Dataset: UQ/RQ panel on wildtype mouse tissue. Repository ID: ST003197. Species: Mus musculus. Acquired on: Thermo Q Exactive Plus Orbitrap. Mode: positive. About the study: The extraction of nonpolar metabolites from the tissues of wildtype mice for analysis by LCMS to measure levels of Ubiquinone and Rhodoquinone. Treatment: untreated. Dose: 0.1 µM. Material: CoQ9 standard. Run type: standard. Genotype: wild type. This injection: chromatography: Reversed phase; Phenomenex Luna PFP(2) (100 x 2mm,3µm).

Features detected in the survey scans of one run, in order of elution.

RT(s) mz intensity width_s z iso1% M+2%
584 831.6 1.4e4 2 - - -
584 707.7 1.4e4 2 - - -
584 650.7 1.4e4 1 - - -
584 852.6 1.3e4 1 1 87 -
584 715.7 1.2e4 2 - - -
584 906.6 1.2e4 1 - - -
584 694.7 1.1e4 2 - - -
584 723.6 1.1e4 2 - - -
584 779.7 1.0e4 1 - - -
584 855.6 1.0e4 2 - - -
584 651.7 1.0e4 2 - - -
584 615.8 9.9e3 1 - - -
584 735.7 9.5e3 3 - - -
584 921.7 1.9e4 2 - - -
584 828.6 1.7e4 2 - - -
584 604.8 1.6e4 2 - - -
584 868.7 1.5e4 2 - - -
584 912.7 1.5e4 1 - - -
584 866.7 1.4e4 2 - - -
584 717.7 1.3e4 2 - - -
584 693.7 1.3e4 2 - - -
584 602.8 1.2e4 2 - - -
584 639.7 1.2e4 2 - - -
584 721.7 1.2e4 1 - - -
584 850.6 1.1e4 2 - - -
584 754.7 1.1e4 2 - - -
584 684.7 1.0e4 2 1 51 -
584 609.8 9.6e3 2 - - -
584 698.7 9.5e3 3 - - -
584 764.6 9.2e3 8 - - -
584 619.4 8.4e3 3 - - -
584 627.9 1.7e4 1 1 38 -
584 618.8 1.6e4 1 - - -
584 663.7 1.5e4 1 - - -
584 605.8 1.5e4 1 - - -
584 620.8 1.5e4 2 - - -
584 765.7 1.4e4 2 - - -
584 654.8 1.4e4 2 1 66 -
584 678.6 1.3e4 1 - - -
584 736.7 1.2e4 2 - - -
584 612.8 1.2e4 1 - - -
584 603.8 1.2e4 1 - - -
584 670.8 1.1e4 1 - - -
584 738.7 1.1e4 1 - - -
584 703.7 1.0e4 2 - - -
584 672.7 1.0e4 1 - - -
584 752.6 1.0e4 3 - - -
584 742.7 9.7e3 2 - - -
584 737.7 9.6e3 1 - - -
584 713.7 8.7e3 1 - - -
584 702.7 8.5e3 2 - - -
584 847.6 1.5e4 2 - - -
584 777.7 1.3e4 2 - - -
584 607.8 1.2e4 1 - - -
584 647.9 1.2e4 2 - - -
584 619.8 1.1e4 1 - - -
584 695.7 1.0e4 3 - - -
584 667.7 9.7e3 2 - - -
584 780.6 9.2e3 3 - - -
584 730.7 8.9e3 1 - - -
584 719.7 8.7e3 3 - - -
584 645.7 8.4e3 2 - - -
584 601.1 8.3e3 3 - - -
584 685.4 3.1e4 3 - - -
584 637.7 1.3e4 1 1 58 -
584 913.7 1.0e4 1 - - -
584 727.6 9.1e3 2 - - -
584 649.8 8.8e3 2 - - -
584 674.7 8.2e3 1 - - -
584 897.7 1.7e4 2 1 58 -
584 806.6 1.5e4 3 - - -
584 869.7 1.5e4 1 - - -
584 763.6 1.4e4 8 - - -
584 661.8 1.1e4 2 - - -
584 616.8 9.1e3 1 - - -
584 601.5 2.5e4 1 1 35 -
584 625.5 1.9e4 3 1 33 -
584 801.7 1.2e4 1 - - -
584 740.7 1.2e4 2 - - -
584 615.1 1.0e4 2 - - -
584 871.7 1.0e4 2 - - -
584 644.8 9.3e3 3 - - -
584 633.8 8.2e3 2 - - -
585 612.6 2.2e4 3 - - -
585 640.8 8.4e3 1 - - -
585 617.8 1.1e4 1 - - -
585 671.7 1.0e4 1 - - -
585 746.6 9.5e3 6 - - -
585 603.6 3.8e4 1 - - -
585 863.6 1.3e4 2 - - -
585 686.5 1.2e4 3 - - -
585 982.8 1.0e4 4 - - -
585 944.5 4.2e4 4 1 81 -
585 605.5 2.4e4 2 - - -
586 784.6 3.0e4 10 - - -
586 943.5 2.9e4 10 - - -
586 685.4 2.3e4 3 1 39 -
586 806.6 2.0e4 3 - - -
586 838.6 1.5e4 2 - - -
586 701.4 4.3e4 3 - - -
586 801.7 1.3e4 1 - - -
586 604.5 1.5e4 4 - - -
586 606.6 1.1e4 5 - - -
586 855.7 8.2e3 6 - - -
586 734.6 1.8e4 9 - - -
586 768.6 1.2e4 4 - - -
586 840.6 1.1e4 1 1 71 -
586 890.6 9.0e3 5 - - -
587 603.5 3.2e4 1 - - -
587 664.5 2.2e4 3 - - -
587 652.5 8.8e3 4 - - -
587 759.6 2.7e4 14 - - -
587 817.7 1.3e4 8 - - -
587 605.5 2.7e4 2 - - -
587 888.6 3.9e4 3 - - -
587 603.5 3.5e4 3 - - -
587 651.5 1.8e4 8 - - -
587 801.7 1.8e4 4 1 55 -
587 926.5 1.0e4 5 - - -
587 859.5 1.0e4 10 - - -
587 813.5 3.3e4 8 - - -
588 790.6 1.9e4 1 - - -
588 601.5 3.0e4 5 1 41 -
588 816.7 3.6e4 81 - - -
588 605.5 2.3e4 1 - - -
588 790.6 1.8e4 11 - - -
589 625.5 1.7e4 7 1 52 -
589 773.5 9.4e3 2 - - -
589 629.5 4.1e4 15 - - -
589 758.6 4.2e4 1 - - -
589 630.6 1.4e4 15 - - -
589 664.5 1.8e4 7 - - -
590 941.5 4.1e4 11 - - -
590 603.5 2.8e4 2 - - -
590 769.4 9.0e3 4 - - -
591 610.2 1.2e4 5 - - -
591 768.9 9.8e3 3 - - -
591 942.5 2.8e4 9 - - -
591 604.5 1.3e4 2 - - -
591 605.5 1.7e4 1 1 49 -
592 878.5 1.2e4 8 - - -
592 610.2 1.2e4 2 - - -
593 939.5 8.8e3 10 - - -
593 758.6 3.5e4 2 - - -
593 761.6 3.4e4 1 - - -
593 604.5 1.1e4 2 - - -
594 758.6 3.4e4 2 - - -
595 761.6 3.8e4 8 - - -
595 909.5 2.6e4 2 - - -
595 790.6 1.3e4 1 - - -
596 605.5 1.6e4 4 - - -
596 603.5 2.6e4 1 1 40 -
596 602.5 1.0e4 8 - - -
596 758.6 3.6e4 2 - - -
597 758.6 3.4e4 10 - - -
597 890.6 8.6e3 8 - - -
598 603.5 2.5e4 2 - - -
598 625.5 1.1e4 5 - - -
598 664.5 1.9e4 4 - - -
598 610.2 1.8e4 6 - - -
599 601.5 2.1e4 5 - - -
599 604.5 9.3e3 2 - - -
600 605.5 1.0e4 1 - - -
600 664.5 1.5e4 1 - - -
600 881.5 9.0e3 5 - - -
601 910.5 3.8e4 5 1 62 -
601 931.5 2.4e4 3 - - -
601 837.7 1.0e4 5 - - -
601 616.8 8.2e3 1 - - -
601 858.5 1.2e4 4 - - -
601 610.2 2.0e4 2 - - -
601 624.9 1.7e4 1 - - -
601 634.9 1.2e4 1 - - -
601 614.8 1.0e4 1 - - -
601 834.6 9.7e3 3 1 44 -
601 809.6 9.6e3 7 - - -
601 912.6 1.0e4 5 - - -
601 644.8 8.9e3 2 - - -
601 932.5 1.3e4 3 1 84 -
601 692.8 9.9e3 1 - - -
602 664.5 1.7e4 1 - - -
602 702.4 9.5e3 6 - - -
602 664.5 2.3e4 3 - - -
602 906.3 1.0e4 2 1 91 -
602 644.5 8.7e3 2 - - -
602 808.6 1.9e4 9 - - -
603 701.4 2.0e4 9 - - -
603 663.5 2.8e4 4 - - -
603 610.2 2.1e4 5 - - -
604 603.5 2.0e4 5 1 55 -
604 611.2 1.3e4 15 - - -
604 605.5 9.5e3 1 - - -
604 925.5 1.2e4 3 1 67 -
604 722.5 8.4e3 6 - - -
604 909.5 2.9e4 3 - - -
605 605.5 1.2e4 2 - - -
605 764.5 8.4e3 5 1 42 -
605 603.5 2.0e4 2 - - -
606 907.6 8.9e3 21 - - -
606 601.5 1.8e4 7 - - -
606 790.6 1.5e4 9 - - -
608 625.5 8.9e3 2 - - -
608 758.6 3.7e4 8 - - -
608 708.5 1.2e4 12 - - -
609 605.5 1.4e4 3 - - -
610 761.6 3.9e4 2 - - -
610 759.6 1.9e4 51 - - -
610 663.5 3.8e4 7 - - -
610 909.5 2.5e4 4 - - -
610 610.2 2.2e4 10 - - -
610 603.5 1.9e4 4 - - -
611 734.6 1.3e4 23 - - -
611 603.5 1.7e4 1 - - -
611 601.5 1.5e4 2 - - -
611 663.5 3.9e4 1 - - -
612 836.5 4.2e4 3 - - -
612 761.6 3.8e4 2 - - -
612 790.6 1.5e4 7 - - -
612 605.5 1.4e4 5 1 40 -
612 909.5 2.3e4 2 - - -
612 664.5 2.6e4 8 - - -
612 603.5 1.9e4 2 - - -
612 760.2 1.2e4 9 - - -
612 611.2 1.4e4 12 - - -
613 838.6 1.2e4 19 - - -
613 663.5 3.9e4 2 - - -
613 603.5 2.1e4 3 - - -
613 601.5 1.7e4 2 - - -
613 909.5 2.1e4 1 - - -
613 790.6 1.5e4 6 - - -
613 604.5 8.8e3 6 - - -
614 625.5 8.5e3 2 - - -
615 761.6 3.6e4 2 - - -
615 648.5 1.6e4 2 - - -
615 790.6 1.5e4 12 - - -
616 603.5 2.0e4 2 - - -
616 605.5 1.2e4 2 - - -
617 601.5 1.6e4 13 - - -
617 605.5 1.2e4 2 - - -
618 647.5 3.2e4 2 - - -
618 817.7 1.4e4 34 - - -
618 836.5 4.1e4 13 - - -
619 625.5 8.6e3 2 1 54 -
619 651.5 9.6e3 34 - - -
619 909.5 2.1e4 5 - - -
619 612.2 1.1e4 21 - - -
620 604.5 8.5e3 12 - - -
620 610.2 2.3e4 8 - - -
620 605.5 1.3e4 3 - - -
620 801.7 1.7e4 57 - - -
621 625.5 8.9e3 2 - - -
621 603.5 1.8e4 1 - - -
621 625.5 8.7e3 2 - - -
622 761.6 3.8e4 7 - - -
622 758.6 3.6e4 14 - - -
622 605.5 1.2e4 2 - - -
623 647.5 3.3e4 1 1 50 -
623 605.5 1.1e4 1 - - -
624 605.5 1.1e4 2 - - -
625 610.2 2.2e4 1 - - -
625 909.5 1.9e4 3 - - -
625 761.6 3.7e4 1 - - -
625 620.4 1.4e4 29 - - -
625 610.2 1.8e4 1 - - -
625 611.2 1.4e4 7 - - -
625 790.6 1.2e4 1 - - -
625 909.5 1.8e4 1 - - -
625 734.6 1.3e4 22 - - -
626 629.5 3.3e4 15 - - -
626 610.2 1.9e4 2 - - -
626 766.5 1.2e4 38 - - -
626 909.5 1.9e4 3 - - -
627 664.5 3.4e4 9 - - -
627 605.5 9.5e3 2 - - -
627 702.4 8.2e3 3 - - -
628 648.5 1.6e4 2 - - -
628 603.5 1.5e4 2 - - -
628 790.6 1.2e4 2 - - -
628 612.2 1.2e4 7 - - -
629 610.2 1.9e4 1 - - -
629 625.5 8.7e3 3 - - -
630 647.5 3.4e4 3 1 47 -
630 605.5 1.1e4 1 - - -
630 758.6 3.3e4 3 - - -
630 612.2 1.1e4 22 - - -
630 909.5 2.1e4 2 - - -
630 610.2 1.9e4 1 - - -
631 603.5 1.8e4 2 - - -
631 601.5 1.5e4 6 - - -
631 605.5 1.1e4 1 - - -
631 836.5 3.9e4 4 - - -
631 610.2 2.2e4 2 - - -
631 909.5 1.7e4 1 - - -
632 909.5 2.0e4 1 - - -
632 761.6 3.6e4 7 - - -
632 812.6 1.9e4 1 - - -
632 605.5 1.1e4 1 - - -
632 625.5 8.5e3 2 - - -
633 678.5 1.1e4 20 - - -
633 758.6 3.5e4 9 - - -
633 909.5 2.0e4 2 - - -
634 836.5 3.8e4 3 - - -
634 605.6 1.2e4 3 - - -
634 790.6 1.5e4 9 - - -
634 601.5 1.5e4 3 - - -
635 790.6 1.3e4 1 - - -
635 909.5 1.8e4 1 - - -
636 610.2 2.2e4 10 - - -
637 605.5 9.4e3 2 - - -
637 909.5 1.8e4 2 - - -
637 663.5 3.7e4 1 - - -
637 761.6 3.4e4 5 - - -
638 790.6 1.4e4 2 - - -
638 836.5 3.6e4 3 - - -
639 605.5 9.4e3 2 - - -
639 611.2 1.3e4 20 - - -
640 790.6 1.3e4 4 - - -
641 605.5 1.1e4 1 - - -
641 686.2 1.4e4 54 - - -
641 909.5 2.1e4 5 - - -
641 766.5 1.1e4 19 - - -
642 625.5 9.4e3 2 - - -
642 836.5 3.7e4 2 - - -
643 761.6 3.4e4 10 - - -
643 910.5 1.0e4 13 - - -
643 790.6 1.5e4 10 - - -
643 836.5 3.9e4 12 - - -
643 629.5 2.8e4 9 - - -
643 603.5 2.0e4 8 - - -
643 601.5 1.6e4 15 - - -
644 610.2 2.0e4 13 - - -
644 605.5 1.0e4 3 1 60 -
644 758.6 3.3e4 9 - - -
644 605.5 9.8e3 1 - - -
644 812.6 1.8e4 1 - - -
645 909.5 2.1e4 2 - - -
646 605.5 9.9e3 2 - - -
646 651.5 8.6e3 7 1 36 -
647 625.5 9.0e3 4 - - -
647 909.5 1.9e4 2 - - -
647 605.5 1.1e4 1 - - -
648 603.5 1.7e4 4 - - -
649 605.5 1.0e4 3 - - -
650 611.2 1.4e4 3 - - -
650 758.6 3.1e4 2 - - -
650 909.5 1.7e4 2 - - -
651 603.5 1.7e4 2 1 44 -
651 605.5 8.4e3 1 1 61 -
651 603.5 1.5e4 1 1 50 -
652 605.5 9.6e3 1 - - -
652 612.2 8.9e3 3 - - -
653 648.5 2.5e4 1 1 26 -
653 603.5 1.5e4 4 - - -
654 734.6 1.1e4 1 - - -
654 758.6 2.9e4 1 - - -
654 605.5 8.5e3 2 - - -
654 790.6 1.1e4 6 - - -
654 612.2 1.1e4 1 - - -
655 758.6 3.1e4 2 - - -
655 909.5 1.3e4 3 - - -
656 943.5 1.8e4 7 - - -
656 685.3 1.4e4 1 - - -
656 605.5 8.7e3 2 - - -
656 944.5 1.3e4 9 - - -
657 612.2 8.8e3 4 - - -
659 945.5 1.2e4 7 - - -
659 603.5 1.5e4 4 - - -
659 605.5 8.3e3 2 - - -
659 766.5 1.1e4 9 - - -
659 909.5 1.3e4 2 - - -
660 612.2 8.7e3 2 - - -
660 790.6 1.3e4 5 - - -
660 812.6 1.6e4 1 - - -
661 909.5 1.3e4 1 - - -
661 758.6 3.2e4 5 - - -
661 610.2 2.1e4 17 - - -
662 601.5 1.4e4 18 - - -
662 759.2 1.3e4 53 - - -
663 664.5 3.9e4 4 - - -
663 605.5 8.9e3 2 1 54 -
664 647.5 3.5e4 1 1 51 -
664 603.5 1.5e4 5 - - -
665 812.6 1.7e4 2 - - -
665 836.5 3.5e4 14 - - -
665 909.5 1.6e4 4 - - -
666 758.6 3.3e4 4 - - -
666 790.6 1.3e4 10 - - -
666 648.5 1.8e4 2 1 34 -
666 603.5 1.8e4 4 1 33 -
666 909.5 1.5e4 2 - - -
667 605.5 8.6e3 1 - - -
668 836.5 3.5e4 2 - - -
668 909.5 1.4e4 1 - - -
668 604.5 8.3e3 3 - - -
669 909.5 1.6e4 3 - - -
670 836.5 3.5e4 8 - - -
670 605.5 9.6e3 1 1 51 -
670 647.5 3.4e4 2 - - -
670 732.6 8.3e3 19 - - -
672 909.5 1.6e4 1 - - -
